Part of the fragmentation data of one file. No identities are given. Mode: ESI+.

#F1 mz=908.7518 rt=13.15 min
65.888 947
67.750 757
70.179 819
78.624 860
108.992 904
504.778 1000

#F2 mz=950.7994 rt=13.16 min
88.076 46
88.112 1000
290.346 38
355.110 34
394.833 43
648.981 37
773.042 42

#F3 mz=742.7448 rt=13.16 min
289.682 103
367.784 85
387.906 89
469.535 80
510.768 432
528.780 1000
546.787 680

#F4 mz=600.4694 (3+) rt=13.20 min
133.086 185
177.112 133
221.139 54
284.890 34
386.838 259
404.848 1000
415.254 351
502.829 40
600.474 118
1256.697 40

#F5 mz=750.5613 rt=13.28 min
88.112 1000

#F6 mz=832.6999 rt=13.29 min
69.070 44
81.070 149
95.086 40
140.852 37
166.086 1000
206.117 476
347.677 39
630.069 49
747.853 41
832.699 383

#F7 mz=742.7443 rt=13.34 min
73.888 76
510.766 589
528.776 1000
546.790 865

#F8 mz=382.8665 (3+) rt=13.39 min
142.948 83
164.930 644
244.896 62
262.907 170
266.879 434
284.889 1000
346.845 42
364.855 53

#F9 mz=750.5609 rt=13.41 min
88.112 1000

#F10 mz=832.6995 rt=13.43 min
72.009 143
77.010 154
166.087 1000
206.118 180
318.212 181
445.314 181
577.570 190
617.657 195
832.694 217

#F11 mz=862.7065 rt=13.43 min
71.962 92
88.112 908
196.097 1000
255.772 108
374.156 125
666.730 128
862.701 243

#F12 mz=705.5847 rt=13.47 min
77.087 10
167.979 13
188.939 11
462.304 11
705.583 1000

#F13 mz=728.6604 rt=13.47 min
57.501 750
73.355 744
479.633 1000

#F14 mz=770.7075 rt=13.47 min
88.112 1000

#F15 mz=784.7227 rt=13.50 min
85.101 40
102.128 1000
503.080 31

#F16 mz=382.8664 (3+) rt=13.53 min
142.948 105
164.930 665
244.897 64
262.907 181
266.879 425
284.889 1000
346.845 45
364.856 49
382.867 31

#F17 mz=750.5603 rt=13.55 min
88.112 1000

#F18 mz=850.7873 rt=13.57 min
62.661 53
83.564 54
88.112 1000
105.594 62
180.369 70
206.463 67

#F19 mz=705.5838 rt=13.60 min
90.928 48
169.885 53
414.874 57
705.583 1000

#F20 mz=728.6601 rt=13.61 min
124.127 711
268.276 689
272.772 799
518.537 872
647.025 771
723.279 1000

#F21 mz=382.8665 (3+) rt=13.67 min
142.948 77
164.930 621
244.897 66
262.907 180
266.879 436
284.889 1000
346.847 48
364.857 43
382.867 39

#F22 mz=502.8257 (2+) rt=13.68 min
88.112 397
164.930 234
266.878 201
284.889 572
306.871 119
368.827 249
386.838 1000
404.848 772

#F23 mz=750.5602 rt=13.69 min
59.050 31
88.112 1000

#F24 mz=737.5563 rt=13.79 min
58.934 43
134.964 49
155.136 49
297.750 52
500.346 61
737.556 1000

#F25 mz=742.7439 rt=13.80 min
123.864 77
178.822 102
227.896 95
282.922 105
426.832 115
492.762 112
510.767 520
528.780 1000
546.788 666

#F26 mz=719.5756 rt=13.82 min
51.055 40
63.012 51
67.979 45
69.896 56
92.065 48
109.080 63
274.155 55
351.229 675
461.673 60
719.576 1000

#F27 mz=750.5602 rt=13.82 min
88.112 1000

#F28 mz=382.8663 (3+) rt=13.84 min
142.948 87
164.930 696
244.896 68
262.907 163
266.879 468
284.889 1000
346.844 37
364.856 52
382.866 31

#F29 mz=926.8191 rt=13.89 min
65.529 369
75.307 455
91.366 1000
104.002 389
104.618 412
136.965 429
219.317 445

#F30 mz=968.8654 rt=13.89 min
67.837 52
88.112 1000
91.367 156
151.749 46
591.876 45

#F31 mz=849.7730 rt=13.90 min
59.061 962
135.081 439
166.102 453
172.989 547
363.775 562
452.200 618
508.810 702
576.509 726
577.507 991
578.519 1000

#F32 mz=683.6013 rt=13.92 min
55.018 137
89.006 139
99.006 63
115.021 142
139.913 79
143.016 1000
161.026 67
238.168 83
318.043 77
499.006 80

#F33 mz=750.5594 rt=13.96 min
88.112 1000

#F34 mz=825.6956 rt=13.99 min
139.019 109
491.962 124
518.966 95
581.258 103
625.419 106
825.702 1000

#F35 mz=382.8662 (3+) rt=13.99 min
142.948 99
164.930 706
244.897 67
262.907 182
266.879 461
284.889 1000
364.855 57

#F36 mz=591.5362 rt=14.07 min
57.070 109
83.086 112
95.086 176
109.101 109
111.957 110
263.133 142
299.980 106
467.171 136
546.680 110
591.539 1000

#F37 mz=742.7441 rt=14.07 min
59.050 109
199.246 96
313.000 85
426.831 104
502.269 87
510.766 502
528.780 1000
546.789 596
546.860 81
578.771 99

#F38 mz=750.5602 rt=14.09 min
88.112 1000

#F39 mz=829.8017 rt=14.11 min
225.222 64
272.296 39
523.473 448
570.548 1000

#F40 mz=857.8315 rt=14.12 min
62.989 594
74.897 653
124.114 707
145.150 902
248.075 800
288.152 834
307.021 737
473.475 749
547.331 1000

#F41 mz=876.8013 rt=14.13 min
398.161 843
415.846 787
540.887 871
576.501 788
577.510 1000
617.181 817
726.727 864
832.735 809

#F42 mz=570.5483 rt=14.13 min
57.070 136
71.086 99
81.070 106
89.060 92
95.086 152
133.086 93
272.300 103
285.944 98
293.152 92
570.546 1000

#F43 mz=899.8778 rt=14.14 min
88.112 1000

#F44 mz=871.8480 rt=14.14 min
64.968 580
91.957 692
98.029 667
175.929 738
389.954 860
397.796 1000
410.778 681
482.747 683
521.517 747
548.874 919

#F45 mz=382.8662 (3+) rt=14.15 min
142.948 89
164.930 737
244.897 56
262.907 192
266.879 442
284.889 1000
346.845 41
364.856 52

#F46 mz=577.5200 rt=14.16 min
57.070 126
71.086 143
81.070 126
83.086 160
85.102 96
95.086 398
109.101 169
241.195 97
245.776 87
577.516 1000

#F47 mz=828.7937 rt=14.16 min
67.055 67
225.222 78
523.472 786
524.478 187
550.492 54
569.542 1000
570.549 577
572.478 168
578.524 62
600.503 77

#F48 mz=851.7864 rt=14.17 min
240.929 136
268.290 122
550.491 244
551.493 1000
552.496 291
579.526 200
789.256 185
789.690 162
793.901 145
794.044 161

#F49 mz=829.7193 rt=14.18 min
71.086 40
81.070 33
95.086 59
109.101 34
225.221 87
272.297 58
523.473 440
570.548 1000
829.716 129

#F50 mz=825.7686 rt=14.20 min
69.901 519
92.092 523
252.125 602
434.447 584
524.471 712
550.501 711
551.493 1000
720.097 692
810.711 690

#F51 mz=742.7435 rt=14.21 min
59.050 99
170.040 91
334.744 109
510.767 364
528.780 1000
546.792 595
628.744 98

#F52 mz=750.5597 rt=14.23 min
88.112 1000

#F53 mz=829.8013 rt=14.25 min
135.043 116
283.687 113
511.002 119
523.471 544
561.911 106
570.549 1000

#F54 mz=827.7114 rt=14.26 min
88.021 26
375.813 31
512.362 35
545.454 34
571.466 147
573.486 56
665.620 36
827.712 1000

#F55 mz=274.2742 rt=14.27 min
61.075 7
105.284 11
274.274 1000

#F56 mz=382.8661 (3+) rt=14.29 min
142.948 82
164.930 648
244.896 57
262.907 197
266.879 443
284.889 1000
364.855 49

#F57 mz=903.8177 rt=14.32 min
371.421 802
579.545 811
604.531 1000
624.639 961
631.327 795

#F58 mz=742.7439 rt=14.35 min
71.931 54
88.079 54
225.208 77
299.052 70
390.116 68
426.062 84
510.766 379
528.779 1000
546.791 555

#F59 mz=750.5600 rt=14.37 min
88.112 1000

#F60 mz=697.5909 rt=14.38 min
59.049 184
102.919 197
105.871 175
329.246 748
381.932 187
539.502 209
697.587 1000

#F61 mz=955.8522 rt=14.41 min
70.961 1000
72.029 942
75.097 841
90.903 968
254.909 935

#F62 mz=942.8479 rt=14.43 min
87.892 810
115.945 837
127.865 997
154.175 810
261.790 881
543.667 942
581.706 1000
663.052 892
801.546 943

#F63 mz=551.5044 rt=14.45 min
81.070 180
84.041 124
95.085 141
125.120 148
167.902 150
471.566 152
472.380 153
475.060 162
551.503 1000

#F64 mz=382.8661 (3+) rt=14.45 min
142.948 96
164.930 684
244.896 66
262.907 185
266.878 463
284.889 1000
346.845 40
364.855 53

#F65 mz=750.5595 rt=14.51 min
88.112 1000

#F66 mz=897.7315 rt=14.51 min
350.342 598
544.687 644
553.373 717
678.728 781
897.738 1000

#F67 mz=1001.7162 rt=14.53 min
119.028 36
142.948 1000
247.897 40
355.941 56
391.659 50
497.594 40
881.762 599
945.947 47

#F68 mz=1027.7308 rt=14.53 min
142.948 1000
153.079 46
314.886 47
565.977 52
907.778 434
930.393 64

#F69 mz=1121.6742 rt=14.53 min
164.930 924
200.943 66
244.897 370
262.907 1000
281.833 67
347.949 62
457.478 63
881.755 74

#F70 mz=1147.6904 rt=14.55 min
91.864 82
164.930 961
244.897 170
262.907 1000
617.543 79
907.771 586

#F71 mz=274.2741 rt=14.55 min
63.036 6
86.895 8
206.891 9
221.103 7
256.262 11
274.274 1000

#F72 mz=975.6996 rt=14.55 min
88.112 626
142.948 1000
249.728 56
259.108 66
374.803 55
513.925 68
586.090 63
737.866 59
855.734 313
901.122 72

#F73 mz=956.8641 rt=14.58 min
91.376 800
226.593 825
292.057 891
417.160 835
953.167 1000

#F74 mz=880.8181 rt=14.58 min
80.959 180
572.512 200
577.520 352
579.526 322
580.529 697
599.501 1000
605.537 216
606.542 286
625.516 283
764.470 198

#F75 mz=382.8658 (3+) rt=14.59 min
142.948 86
164.930 670
244.896 58
262.907 173
266.879 445
284.889 1000
346.845 36
364.854 62

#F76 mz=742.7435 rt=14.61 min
58.998 45
100.899 47
169.086 50
269.322 54
426.826 68
442.225 64
510.769 370
524.522 57
528.779 1000
546.788 563

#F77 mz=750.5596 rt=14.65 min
88.112 1000

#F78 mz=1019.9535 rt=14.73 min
73.000 84
136.873 93
161.133 91
168.162 79
242.205 82
369.351 1000
584.556 97
620.735 103
812.302 102

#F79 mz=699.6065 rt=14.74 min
97.068 70
126.034 66
234.077 72
331.261 369
351.150 86
699.609 1000

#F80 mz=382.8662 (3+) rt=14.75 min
142.948 93
164.930 749
244.896 57
262.907 177
266.879 482
284.889 1000
364.855 59
382.865 31

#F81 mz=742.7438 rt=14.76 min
59.049 64
83.097 57
192.998 74
260.930 63
358.664 67
426.831 104
510.768 518
528.778 1000
546.787 750

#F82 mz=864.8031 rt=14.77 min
97.102 153
268.127 157
563.500 555
565.516 674
577.515 222
579.535 302
591.534 1000
593.549 278
605.544 192
619.566 183

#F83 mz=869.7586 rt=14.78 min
70.005 96
343.883 94
427.162 99
869.752 1000

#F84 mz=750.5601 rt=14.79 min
88.112 1000

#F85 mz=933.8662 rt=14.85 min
120.918 242
316.679 251
322.011 237
430.952 282
441.194 266
605.538 445
606.547 357
632.565 305
633.575 1000
634.570 559

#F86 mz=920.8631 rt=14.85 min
121.909 912
147.079 983
198.779 1000
211.918 842

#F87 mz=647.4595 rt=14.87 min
55.043 33
184.133 39
343.920 41
343.965 38
441.292 40
525.178 42
647.461 1000

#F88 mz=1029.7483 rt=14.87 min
77.104 56
101.018 67
117.067 63
142.948 1000
398.251 76
549.023 82
553.157 81
909.782 431

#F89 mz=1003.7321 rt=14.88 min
88.112 286
106.072 55
142.948 1000
288.938 86
296.221 71
764.551 73
883.768 281

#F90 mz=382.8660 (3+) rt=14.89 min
142.948 81
164.930 635
244.897 59
262.907 176
266.879 417
284.889 1000
364.857 54
382.865 31

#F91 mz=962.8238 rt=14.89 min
74.097 40
85.101 46
102.128 1000
257.061 35
490.481 32
962.822 686

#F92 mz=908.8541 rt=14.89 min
74.097 798
92.000 497
143.043 566
605.549 841
608.563 771
625.513 856
627.532 1000

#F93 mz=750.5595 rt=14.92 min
88.112 1000

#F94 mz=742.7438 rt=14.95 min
59.049 66
286.893 69
387.118 65
390.813 74
426.831 143
510.765 480
528.780 1000
545.140 65
546.791 516
615.733 66

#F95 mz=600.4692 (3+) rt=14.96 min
133.086 224
177.112 143
284.889 152
382.868 33
386.837 283
404.848 1000
415.255 384
600.470 45
794.150 36
1204.727 34

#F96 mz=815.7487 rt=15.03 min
113.110 70
113.905 57
126.161 63
132.116 55
132.128 74
252.754 69
313.381 63
771.802 70
815.745 1000

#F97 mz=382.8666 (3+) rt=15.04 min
142.948 94
164.930 709
244.897 66
262.907 164
266.879 472
284.889 1000
346.844 43
364.855 53

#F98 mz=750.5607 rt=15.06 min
88.112 1000

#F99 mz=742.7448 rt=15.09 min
56.954 52
64.042 51
68.964 51
348.202 64
379.074 74
380.356 71
426.829 112
510.766 484
528.779 1000
546.791 618

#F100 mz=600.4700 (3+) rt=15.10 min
133.086 269
177.112 147
221.139 36
284.890 105
386.837 312
404.848 1000
404.902 37
415.254 527
502.824 53
600.470 144

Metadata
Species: Homo sapiens
Mass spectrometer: Thermo Q Exactive Orbitrap
Strain: LNCaP AI
Material: LNCaP AI cells
Method: positive polarity, reversed-phase C18
Extract: butanol-methanol (1:1)
Sample: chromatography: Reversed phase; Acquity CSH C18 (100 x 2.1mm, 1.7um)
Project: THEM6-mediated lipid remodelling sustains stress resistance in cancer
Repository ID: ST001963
